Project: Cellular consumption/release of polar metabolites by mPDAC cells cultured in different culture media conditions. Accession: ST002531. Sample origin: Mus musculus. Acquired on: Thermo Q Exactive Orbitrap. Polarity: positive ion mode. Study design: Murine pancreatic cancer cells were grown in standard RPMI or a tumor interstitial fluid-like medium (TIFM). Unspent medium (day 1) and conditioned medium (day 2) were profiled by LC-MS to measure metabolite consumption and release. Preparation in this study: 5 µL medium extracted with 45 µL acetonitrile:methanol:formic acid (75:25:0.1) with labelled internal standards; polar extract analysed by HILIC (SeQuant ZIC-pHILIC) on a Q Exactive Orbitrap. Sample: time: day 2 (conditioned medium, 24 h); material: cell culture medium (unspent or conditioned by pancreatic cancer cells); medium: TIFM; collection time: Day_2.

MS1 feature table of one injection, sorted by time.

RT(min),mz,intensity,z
6.63,165.625,3.9e5,-
6.63,79.115,3.9e5,-
6.63,287.220,3.9e5,-
6.63,108.151,3.7e5,-
6.63,104.427,3.5e5,-
6.63,81.562,3.5e5,-
6.63,144.157,3.5e5,-
6.63,168.777,3.0e5,-
6.63,90.043,2.7e5,-
6.63,85.224,2.5e5,-
6.65,424.010,6.9e5,-
6.65,159.555,6.8e5,-
6.65,159.437,6.1e5,-
6.65,523.471,5.4e5,-
6.65,128.710,5.2e5,-
6.65,469.806,5.1e5,-
6.65,86.060,4.9e5,-
6.65,216.329,4.5e5,-
6.65,136.105,4.5e5,-
6.65,75.486,4.3e5,-
6.65,256.782,4.2e5,-
6.65,798.608,4.1e5,-
6.65,130.864,3.7e5,-
6.65,162.563,3.7e5,-
6.65,264.961,3.7e5,-
6.65,211.765,3.7e5,-
6.65,87.603,3.6e5,-
6.65,192.272,3.6e5,-
6.65,89.217,3.4e5,-
6.65,88.777,3.3e5,-
6.65,301.951,3.3e5,-
6.65,86.420,3.2e5,-
6.65,437.018,3.1e5,-
6.65,82.284,3.0e5,-
6.65,82.647,2.9e5,-
6.67,335.005,6.3e5,-
6.67,87.100,6.0e5,-
6.67,188.445,5.8e5,-
6.67,384.584,4.8e5,-
6.67,221.040,4.8e5,-
6.67,586.860,4.8e5,-
6.67,250.890,4.5e5,-
6.67,232.649,4.2e5,-
6.67,146.713,4.0e5,-
6.67,245.195,4.0e5,-
6.67,168.776,3.9e5,-
6.67,224.259,3.9e5,-
6.67,506.438,3.8e5,-
6.67,865.299,3.7e5,-
6.67,97.533,3.3e5,-
6.67,99.431,3.1e5,-
6.67,74.852,3.0e5,-
6.67,98.952,3.0e5,-
6.67,85.261,2.9e5,-
6.69,272.080,5.6e5,-
6.69,237.197,5.0e5,-
6.69,115.618,4.6e5,-
6.69,341.051,4.5e5,-
6.69,105.999,4.2e5,-
6.69,94.786,3.9e5,-
6.69,109.809,3.8e5,-
6.69,119.963,3.7e5,-
6.69,149.337,3.6e5,-
6.69,73.611,3.6e5,-
6.69,197.556,3.5e5,-
6.69,176.483,3.5e5,-
6.69,85.213,3.4e5,-
6.69,237.908,3.1e5,-
6.69,227.563,3.0e5,-
6.69,72.699,2.9e5,-
6.69,74.228,2.8e5,-
6.69,74.209,2.3e5,-
6.71,292.074,7.7e5,-
6.71,113.071,5.9e5,-
6.71,133.073,4.7e5,-
6.71,294.449,4.0e5,-
6.71,80.499,2.5e5,-
6.73,372.152,6.8e5,-
6.73,350.418,5.5e5,-
6.73,294.444,4.5e5,-
6.75,424.005,5.6e5,-
6.75,307.045,5.6e5,-
6.75,206.128,3.5e5,-
6.75,88.810,3.0e5,-
6.75,158.611,2.3e5,-
6.75,73.917,2.1e5,-
6.77,336.085,6.7e5,-
6.77,376.140,5.9e5,-
6.77,422.128,5.4e5,-
6.77,678.793,5.2e5,-
6.77,118.141,2.9e5,-
6.79,311.033,2.4e5,-
6.81,151.058,9.9e5,-
6.81,418.140,8.4e5,-
6.81,159.499,6.2e5,-
6.81,477.167,4.9e5,-
6.81,142.063,2.6e5,-
6.81,162.077,2.5e5,-
6.81,206.095,2.1e5,-
6.81,78.099,1.4e5,-
6.83,159.091,3.4e5,-
6.83,350.413,2.0e5,-
6.85,473.179,7.0e5,-
6.85,194.023,2.1e5,-
6.85,92.483,1.6e5,-
6.85,287.222,1.1e5,-
6.86,151.056,4.2e5,-
6.86,361.147,3.2e5,-
6.86,95.342,2.5e5,-
6.86,313.177,2.2e5,-
6.86,134.081,2.1e5,-
6.86,188.455,1.2e5,-
6.88,205.107,2.2e5,-
6.88,213.094,1.1e5,-
6.90,150.053,9.2e5,-
6.90,191.085,4.2e5,-
6.90,150.040,3.3e5,-
6.90,187.085,2.8e5,-
6.90,246.124,2.5e5,-
6.90,150.082,2.2e5,-
6.90,150.036,2.0e5,-
6.90,134.031,1.7e5,-
6.90,145.098,1.6e5,-
6.90,340.973,1.1e5,-
6.90,188.129,1.1e5,-
6.90,115.973,8.9e4,-
6.90,261.020,8.4e4,-
6.92,150.077,4.6e5,-
6.92,144.081,4.6e5,-
6.92,132.081,2.7e5,-
6.92,197.019,1.8e5,-
6.92,204.134,1.7e5,-
6.92,195.088,1.6e5,-
6.92,131.163,1.5e5,-
6.92,416.186,1.2e5,-
6.92,469.807,1.2e5,-
6.92,485.010,1.1e5,-
6.92,74.229,8.6e4,-
6.94,114.066,7.9e5,-
6.94,146.060,7.4e5,-
6.94,286.098,4.4e5,-
6.94,170.061,3.0e5,-
6.94,216.135,2.9e5,-
6.94,166.087,2.7e5,-
6.94,154.045,2.2e5,-
6.94,199.108,2.0e5,-
6.94,130.066,2.0e5,-
6.94,409.188,1.9e5,-
6.94,282.121,1.8e5,-
6.94,332.186,1.4e5,-
6.94,341.136,1.4e5,-
6.94,159.113,1.1e5,-
6.94,330.204,8.8e4,-
6.94,74.231,6.7e4,-
6.96,159.092,7.3e5,-
6.96,388.191,2.9e5,-
6.96,150.070,2.1e5,-
6.96,172.097,1.8e5,-
6.96,74.024,1.6e5,-
6.96,679.294,1.6e5,-
6.96,411.561,1.1e5,-
6.96,82.647,8.6e4,-
6.96,149.337,8.0e4,-
6.98,150.054,9.8e5,-
6.98,662.515,1.2e5,-
6.98,128.071,8.8e4,-
7.00,90.092,6.1e5,-
7.00,205.108,2.4e5,-
7.00,249.062,2.3e5,-
7.00,423.994,1.6e5,-
7.00,201.088,1.3e5,-
7.00,170.129,1.1e5,-
7.00,200.165,1.0e5,-
7.00,464.300,8.7e4,-
7.00,240.171,8.5e4,-
7.00,192.139,5.6e4,-
7.02,240.143,4.1e5,-
7.02,186.096,1.8e5,-
7.02,212.105,1.4e5,-
7.02,113.108,1.2e5,-
7.02,219.098,9.3e4,-
7.02,210.088,7.7e4,-
7.02,145.084,7.4e4,-
7.04,239.107,1.7e5,-
7.04,89.071,1.2e5,-
7.04,523.459,1.1e5,-
7.04,98.072,9.0e4,-
7.06,143.073,1.3e5,-
7.06,388.343,8.0e4,-
7.06,208.128,7.4e4,-
7.06,242.159,7.2e4,-
7.06,238.200,6.5e4,-
7.06,334.996,5.6e4,-
7.08,339.346,4.7e5,-
7.08,169.098,5.0e4,-
7.10,294.600,9.9e4,-
7.10,125.091,6.8e4,-
7.10,216.124,6.7e4,-
7.10,89.079,6.4e4,-
7.10,258.182,5.2e4,-
7.10,616.176,4.6e4,-
7.12,205.085,5.9e5,-
7.12,118.083,2.4e5,-
7.12,155.155,1.6e5,-
7.12,174.149,8.3e4,-
7.12,753.783,7.3e4,-
7.12,190.083,7.2e4,-
7.12,141.066,6.8e4,-
7.12,205.904,6.4e4,-
7.12,275.104,6.3e4,-
7.12,146.713,4.3e4,-
7.14,112.087,1.2e5,-
7.14,103.087,1.0e5,-
7.14,264.160,7.9e4,-
7.14,340.349,7.2e4,-
7.14,347.863,4.7e4,-
7.16,176.094,5.9e5,-
7.16,102.128,1.5e5,-
7.16,267.079,1.2e5,-
7.16,440.385,1.0e5,-
7.16,228.124,9.9e4,-
7.16,223.665,9.1e4,-
7.16,84.045,7.2e4,-
7.16,391.961,6.8e4,-
7.16,378.153,5.8e4,-
7.16,215.041,5.5e4,-
7.18,171.077,8.3e5,1
7.18,168.066,6.2e4,-
7.18,76.076,5.7e4,-
7.18,131.017,5.0e4,-
7.18,244.058,4.5e4,-
7.18,605.248,4.2e4,-
7.20,280.166,2.4e5,-
7.20,264.110,1.2e5,-
7.20,222.113,1.2e5,-
7.20,581.428,1.1e5,1
7.20,134.064,8.3e4,-
7.20,334.191,7.6e4,-
7.20,335.042,5.6e4,-
7.20,772.079,5.0e4,-
7.22,131.054,2.8e5,-
7.22,186.077,2.5e5,-
7.22,347.071,1.3e5,-
7.22,285.106,1.2e5,-
7.22,455.181,1.1e5,-
7.22,174.014,8.5e4,-
7.22,230.125,7.0e4,-
7.22,253.124,6.2e4,-
7.22,451.954,6.2e4,-
7.22,177.070,6.1e4,-
7.22,235.081,6.1e4,-
7.22,153.078,6.0e4,-
7.22,307.102,5.6e4,-
7.22,133.050,5.0e4,-
7.22,360.180,4.8e4,-
7.22,236.074,4.6e4,-
7.22,287.220,4.5e4,-
7.22,157.049,4.3e4,-
7.24,222.098,7.6e5,1
7.24,245.091,3.9e5,-
7.24,348.067,3.6e5,-
7.24,168.077,3.3e5,-
7.24,138.055,2.7e5,-
7.24,166.054,1.6e5,-
7.24,259.093,1.3e5,-
7.24,174.097,1.0e5,-
7.24,637.990,9.5e4,-
7.24,193.059,9.5e4,-
7.24,373.136,9.2e4,-
7.24,213.124,8.5e4,-
7.24,280.140,7.9e4,-
7.24,753.793,4.7e4,-
7.24,354.337,4.4e4,-
7.24,179.031,4.0e4,-
7.26,204.087,6.5e5,-
7.26,229.123,2.2e5,-
7.26,152.094,1.1e5,-
7.26,144.066,1.1e5,-
7.26,215.176,1.1e5,-
7.26,130.062,9.5e4,-
7.26,195.996,7.7e4,-
7.26,553.837,7.5e4,-
7.26,416.216,7.4e4,-
7.26,219.077,6.9e4,-
7.26,198.076,6.3e4,-
7.26,196.081,4.8e4,-
7.26,326.072,4.7e4,-
7.26,396.917,4.7e4,-
7.26,578.868,4.5e4,-
7.26,437.022,4.3e4,-
7.28,147.077,1.5e5,-
7.28,161.066,1.5e5,-
7.28,152.032,9.8e4,-
7.28,191.093,9.8e4,-
7.28,166.094,8.9e4,-
7.28,285.120,8.8e4,-
7.28,183.113,5.8e4,-
7.28,865.328,5.3e4,-
7.28,159.553,4.8e4,-
7.28,175.108,4.6e4,-
7.28,211.170,4.5e4,-
7.28,230.103,4.4e4,-
7.28,106.981,4.1e4,-
7.30,164.094,4.7e5,-
7.30,129.076,4.0e5,-
7.30,116.072,1.9e5,-
7.30,264.167,1.6e5,-
7.30,269.071,1.3e5,-
7.30,317.208,6.5e4,-
7.30,186.161,5.2e4,-
7.30,105.068,4.5e4,-
7.30,79.990,4.0e4,-
7.32,146.083,1.5e5,-
7.32,186.149,1.0e5,-
7.32,82.048,5.0e4,-
7.34,296.157,4.8e5,-
7.34,167.101,1.2e5,-
7.34,248.113,1.0e5,-
7.34,267.167,9.0e4,-
7.34,151.036,7.8e4,-
7.34,289.161,6.1e4,-
7.34,142.117,4.9e4,-
7.36,138.095,1.9e5,-
7.36,129.066,1.7e5,-
7.36,167.113,1.4e5,-
7.36,202.108,5.7e4,-
7.36,106.046,3.8e4,-
7.38,196.111,7.4e5,-
7.38,172.061,4.3e5,-
7.38,218.093,4.0e5,-
7.38,178.123,3.2e5,1
7.38,292.151,1.8e5,-
7.38,268.150,1.3e5,-
7.38,194.103,1.3e5,-
7.38,405.200,6.3e4,-
7.38,395.143,5.7e4,-
7.38,262.125,5.2e4,-
7.38,208.040,4.6e4,-
7.40,116.144,1.7e5,-
7.40,301.172,1.3e5,-
7.40,226.083,1.2e5,-
7.40,172.072,1.2e5,-
7.40,227.043,8.0e4,-
7.40,192.062,6.5e4,-
7.40,168.946,5.7e4,-
7.40,212.165,4.6e4,-
7.40,232.119,4.2e4,-
7.42,209.114,1.8e5,-
7.42,302.276,7.7e4,-
7.42,157.170,6.7e4,-
7.42,167.013,6.7e4,-
7.42,215.066,6.1e4,-
7.42,119.083,5.0e4,-
7.42,272.151,4.3e4,-
7.42,164.137,4.1e4,-
7.42,258.182,4.0e4,-
7.44,174.039,2.9e5,-
7.44,161.074,2.5e5,-
7.44,179.056,1.5e5,-
7.44,223.150,9.6e4,-
7.44,302.148,8.8e4,-
7.44,161.093,8.5e4,-
7.44,234.088,6.0e4,-
7.46,255.121,7.8e4,-
7.46,106.075,6.5e4,-
7.46,226.141,5.7e4,-
7.46,260.137,5.1e4,-
7.46,369.178,4.9e4,-
7.46,276.158,4.7e4,-
7.46,250.178,3.9e4,-
7.48,162.097,9.0e4,-
7.48,228.099,8.8e4,-
7.48,134.091,7.7e4,-
7.48,500.891,4.8e4,-
7.48,220.082,3.9e4,-
7.50,184.072,5.7e5,1
7.50,136.043,8.9e4,-
7.50,179.049,6.3e4,-
7.50,298.177,5.0e4,-
7.50,171.106,4.3e4,-
7.52,316.191,9.7e4,-
7.52,181.100,7.5e4,-
7.52,186.113,4.2e4,-
7.54,283.073,2.0e5,-
7.54,104.067,9.0e4,-
7.54,346.195,8.4e4,-
7.54,231.125,5.1e4,-
7.54,352.322,4.8e4,-
7.54,350.327,4.4e4,-
7.54,518.902,4.2e4,-
7.54,268.105,4.0e4,-
7.56,137.083,1.6e5,-
7.56,157.061,1.2e5,-
7.56,600.850,6.0e4,-
7.56,297.218,4.9e4,-
7.56,187.145,3.9e4,-
7.58,243.080,2.5e5,-
7.58,129.103,2.3e5,-
7.58,262.150,1.1e5,-
7.58,424.038,7.7e4,-
